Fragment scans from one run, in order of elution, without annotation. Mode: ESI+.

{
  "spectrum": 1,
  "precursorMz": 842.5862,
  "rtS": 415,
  "peaks": [[86.085, 366], [86.097, 427], [104.107, 4182], [105.109, 754], [130.047, 405], [184.076, 505], [207.130, 316], [257.010, 416], [331.159, 366], [339.290, 377], [340.287, 388], [341.269, 327], [406.199, 360], [459.247, 349], [464.302, 360], [485.211, 594], [485.261, 2617], [486.261, 1104], [487.266, 360], [502.322, 605], [518.318, 383], [519.327, 338], [532.352, 421], [544.334, 10000], [545.258, 333], [545.341, 4814], [546.344, 427], [548.296, 322]]
}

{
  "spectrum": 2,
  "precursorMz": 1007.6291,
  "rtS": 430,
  "peaks": [[133.063, 501], [181.053, 477], [184.070, 735], [187.136, 509], [189.109, 493], [288.058, 509], [341.301, 3325], [461.275, 540], [464.272, 649], [464.313, 2957], [482.216, 524], [482.321, 10000], [483.327, 1643], [504.305, 978], [509.304, 446], [524.232, 571], [524.365, 869], [526.287, 2590], [527.279, 1033], [558.344, 790], [1005.547, 602]]
}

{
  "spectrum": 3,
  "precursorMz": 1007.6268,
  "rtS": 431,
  "peaks": [[104.107, 737], [184.071, 1010], [191.104, 573], [341.305, 2065], [343.006, 601], [392.337, 555], [421.275, 837], [443.264, 582], [464.322, 1346], [482.322, 10000], [483.323, 3284], [504.292, 828], [505.323, 864], [508.310, 582], [522.346, 701], [524.369, 2693], [525.372, 1984], [526.078, 601], [526.201, 610], [526.284, 6704], [527.280, 1929], [528.299, 974], [569.346, 528], [591.447, 537], [633.373, 564]]
}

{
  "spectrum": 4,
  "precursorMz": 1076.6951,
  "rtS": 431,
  "peaks": [[111.078, 560], [263.142, 428], [313.147, 1718], [314.161, 825], [333.950, 435], [341.305, 2329], [454.290, 442], [464.306, 958], [464.335, 1135], [482.321, 10000], [483.329, 2563], [484.326, 612], [504.323, 774], [505.291, 516], [524.389, 508], [533.279, 435], [552.357, 464], [586.212, 759], [598.376, 877], [645.364, 803], [971.556, 428]]
}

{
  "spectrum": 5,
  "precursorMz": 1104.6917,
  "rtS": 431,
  "peaks": [[97.985, 230], [213.134, 277], [216.064, 476], [229.155, 246], [310.312, 293], [323.129, 238], [341.306, 1482], [342.304, 503], [422.274, 261], [428.373, 226], [431.262, 273], [464.308, 1782], [465.306, 242], [482.209, 410], [482.323, 10000], [483.328, 2617], [484.342, 538], [504.309, 897], [505.309, 437], [621.272, 246], [656.245, 246], [782.566, 222], [1103.062, 335]]
}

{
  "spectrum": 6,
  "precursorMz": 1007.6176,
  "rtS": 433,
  "peaks": [[184.074, 6699], [216.067, 482], [310.247, 515], [322.107, 490], [341.308, 2052], [421.284, 836], [443.260, 549], [464.319, 1689], [482.324, 10000], [483.227, 566], [483.337, 1774], [484.321, 574], [496.312, 532], [504.315, 1360], [522.355, 1072], [523.369, 600], [524.370, 8911], [525.329, 1005], [525.368, 1537], [526.286, 4653], [526.359, 608], [527.290, 1841], [790.512, 515]]
}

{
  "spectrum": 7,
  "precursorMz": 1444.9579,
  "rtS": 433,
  "peaks": [[341.104, 384], [465.309, 457], [482.322, 10000], [483.324, 3218], [484.288, 322], [484.328, 717], [496.334, 322], [589.330, 361], [963.579, 615], [963.645, 2268], [964.636, 925], [965.658, 1027], [969.474, 344]]
}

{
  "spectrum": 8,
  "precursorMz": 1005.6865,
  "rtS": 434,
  "peaks": [[184.073, 9907], [185.076, 618], [247.103, 543], [279.231, 593], [293.215, 485], [299.244, 518], [341.309, 861], [464.325, 919], [482.327, 3767], [483.310, 702], [487.267, 827], [504.305, 1136], [520.337, 1053], [522.354, 877], [524.372, 10000], [525.274, 786], [525.367, 3909], [526.287, 2439], [526.383, 1445], [527.294, 786], [642.236, 560], [659.465, 568]]
}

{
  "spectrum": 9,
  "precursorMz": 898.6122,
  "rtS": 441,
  "peaks": [[104.106, 2216], [487.276, 1675], [488.282, 590], [546.281, 487], [546.351, 10000], [547.357, 2695], [548.361, 718]]
}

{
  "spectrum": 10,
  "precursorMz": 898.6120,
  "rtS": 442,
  "peaks": [[104.107, 1721], [487.278, 1886], [488.284, 392], [546.352, 10000], [547.354, 3354], [548.358, 594]]
}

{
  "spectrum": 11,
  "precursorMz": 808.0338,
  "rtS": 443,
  "peaks": [[104.106, 1814], [184.073, 3586], [349.994, 462], [524.365, 427], [539.335, 448], [546.353, 10000], [547.359, 2639], [548.321, 560], [791.523, 420]]
}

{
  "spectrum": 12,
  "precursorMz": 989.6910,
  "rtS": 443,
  "peaks": [[104.107, 1079], [184.074, 468], [506.366, 302], [507.365, 309], [524.280, 218], [524.369, 10000], [525.368, 2971], [526.383, 516], [546.351, 1072], [547.359, 363]]
}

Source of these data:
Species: Mus musculus
Mass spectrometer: maXis
Sample: extract: methanol-water (7:3); material: colon; health: healthy; background: antibiotic treated (ampicillin, vancomycin, neomycin, metronidazole); method: C18 reverse phase, ESI positive, maXis Impact HD; treatment: vehicle gavage
Title: Antibiotic Mice All Tissue
